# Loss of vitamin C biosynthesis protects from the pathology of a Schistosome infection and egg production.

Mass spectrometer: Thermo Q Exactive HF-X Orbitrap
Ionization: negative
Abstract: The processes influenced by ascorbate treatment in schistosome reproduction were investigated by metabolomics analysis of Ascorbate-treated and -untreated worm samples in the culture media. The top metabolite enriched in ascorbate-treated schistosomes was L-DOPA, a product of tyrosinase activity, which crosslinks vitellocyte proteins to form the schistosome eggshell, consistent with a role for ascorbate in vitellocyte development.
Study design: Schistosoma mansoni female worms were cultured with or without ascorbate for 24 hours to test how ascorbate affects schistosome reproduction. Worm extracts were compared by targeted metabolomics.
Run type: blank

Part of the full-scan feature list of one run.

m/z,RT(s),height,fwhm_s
122.025,455,2.5e5,16
336.909,455,2.0e5,12
318.938,455,1.9e5,10
394.867,455,1.2e5,9
77.892,455,8.9e4,61
132.868,456,1.5e6,15
134.895,456,1.5e6,16
258.921,456,1.2e6,9
330.919,456,1.2e6,9
134.865,456,5.8e5,18
198.954,456,5.7e5,7
135.945,456,5.2e5,39
229.997,456,4.3e5,12
276.932,456,4.2e5,9
260.979,456,4.0e5,12
336.898,456,3.7e5,9
136.863,456,3.6e5,11
312.908,456,3.6e5,9
257.925,456,3.5e5,8
170.997,456,3.2e5,19
329.923,456,3.0e5,9
80.917,456,2.0e5,8
184.061,456,1.7e5,22
154.966,456,1.7e5,25
112.896,456,1.7e5,8
332.146,456,1.7e5,8
287.089,456,1.5e5,9
122.035,456,1.4e5,22
309.171,456,1.4e5,46
260.918,456,1.4e5,6
314.905,456,1.3e5,16
185.082,456,1.3e5,15
275.935,456,1.3e5,7
216.088,456,1.0e5,9
110.899,457,8.3e5,32
88.004,457,4.9e5,25
147.030,457,4.0e5,19
196.065,457,3.4e5,20
156.005,457,3.2e5,36
169.834,457,3.0e5,9
144.002,457,2.8e5,15
245.089,457,2.8e5,7
176.826,457,2.3e5,8
259.921,457,2.1e5,9
131.957,457,2.0e5,8
228.051,457,1.9e5,19
320.935,457,1.8e5,11
227.104,457,1.6e5,12
339.200,457,1.4e5,7
158.082,457,1.4e5,20
171.832,457,1.2e5,6
77.824,457,9.6e4,11
218.986,457,9.4e4,14
223.028,457,8.9e4,8
164.979,458,1.3e6,15
145.058,458,1.1e6,11
246.057,458,6.5e5,20
155.004,458,6.0e5,27
94.990,458,5.6e5,8
308.099,458,5.5e5,9
291.131,458,5.4e5,9
125.035,458,3.8e5,12
257.240,458,3.5e5,32
145.068,458,3.3e5,5
371.072,458,2.9e5,10
167.837,458,2.8e5,10
276.953,458,2.5e5,15
248.054,458,2.0e5,17
337.125,458,1.9e5,7
429.030,458,1.8e5,7
112.051,458,1.8e5,11
278.929,458,1.7e5,18
504.959,458,1.7e5,10
401.168,458,1.6e5,12
118.992,458,1.5e5,40
130.959,458,1.4e5,11
502.962,458,1.3e5,10
352.883,458,1.2e5,9
377.086,459,1.2e6,11
146.059,459,1.0e6,10
218.994,459,6.6e5,12
480.149,459,6.3e5,23
134.866,459,3.9e5,15
156.998,459,3.5e5,6
107.025,459,3.4e5,10
209.989,459,2.3e5,17
201.124,459,1.8e5,6
334.912,459,1.7e5,15
135.895,459,1.7e5,16
319.027,459,1.6e5,22
445.004,459,1.6e5,6
222.098,459,1.4e5,26
387.046,459,1.3e5,10
237.125,459,1.2e5,25
313.113,460,1.3e6,12
101.072,460,5.3e5,10
136.892,460,4.2e5,18
220.992,460,3.4e5,11
86.025,460,2.0e5,25
109.041,460,1.6e5,17
213.150,460,1.4e5,76
166.782,460,1.3e5,11
123.056,460,1.1e5,30
77.836,460,1.1e5,45
84.045,460,1.1e5,11
77.881,460,9.6e4,49
225.421,462,3.6e5,31
127.053,462,3.0e5,3
110.025,462,2.0e5,38
482.146,462,1.9e5,20
127.025,462,1.3e5,7
156.001,463,7.1e5,34
165.025,463,6.3e5,18
165.028,463,3.1e5,9
96.009,463,1.8e5,17
255.158,463,1.8e5,42
121.033,463,1.5e5,15
329.087,463,1.2e5,6
165.016,464,9.9e5,5
93.035,464,8.8e5,18
124.040,464,5.2e5,281
165.007,464,5.0e5,3
167.044,464,4.4e5,7
165.032,464,4.3e5,12
77.040,464,4.2e5,18
165.027,464,3.6e5,24
76.970,464,3.2e5,58
165.011,464,3.0e5,8
145.073,464,2.4e5,14
121.022,464,1.5e5,3
88.025,464,1.1e5,9
165.015,465,1.5e6,11
256.130,465,5.3e5,15
341.109,465,3.6e5,10
227.065,465,3.3e5,11
136.991,465,3.2e5,25
173.082,465,2.6e5,17
121.026,465,1.9e5,7
243.039,465,1.7e5,9
344.146,465,1.4e5,33
157.062,465,1.3e5,19
204.088,466,2.2e5,11
96.976,466,2.2e5,11
314.097,466,1.9e5,11
157.006,466,1.6e5,22
155.037,466,1.5e5,17
332.146,466,9.7e4,7
126.019,466,9.5e4,14
165.005,467,3.3e5,7
264.109,467,3.3e5,11
342.055,467,1.3e5,6
131.074,467,1.3e5,11
238.094,467,1.1e5,13
84.991,467,7.4e4,9
77.823,467,7.3e4,13
121.031,468,8.6e5,5
173.957,468,2.2e5,30
137.024,468,1.7e5,10
174.954,468,1.5e5,10
153.030,468,1.3e5,25
336.079,468,9.3e4,7
169.993,468,9.2e4,13
154.998,468,9.1e4,18
150.002,468,7.4e4,18
114.020,470,6.9e5,11
189.005,470,4.2e5,8
299.097,470,3.8e5,8
204.005,470,3.1e5,15
225.987,470,1.8e5,16
129.092,470,1.3e5,42
137.036,470,1.2e5,21
191.002,470,1.0e5,8
132.043,470,9.2e4,7
113.036,471,9.0e5,10
305.012,471,2.8e5,8
285.082,471,2.8e5,7
111.020,471,2.5e5,35
159.066,471,2.2e5,33
94.030,471,1.8e5,9
300.081,471,1.7e5,11
153.028,471,1.7e5,8
213.049,471,1.4e5,7
322.064,471,1.2e5,5
206.002,471,1.1e5,21
283.352,471,9.7e4,13
96.977,471,8.7e4,33
354.131,472,8.6e5,19
243.099,472,6.5e5,14
140.072,472,2.7e5,30
288.909,472,2.6e5,17
387.152,472,2.5e5,8
328.115,472,2.2e5,10
258.071,472,1.8e5,10
155.037,472,1.4e5,6
156.028,472,1.3e5,9
323.038,472,1.3e5,9
187.061,472,1.2e5,18
187.109,472,1.1e5,7
201.077,472,1.0e5,14
281.910,472,9.9e4,14
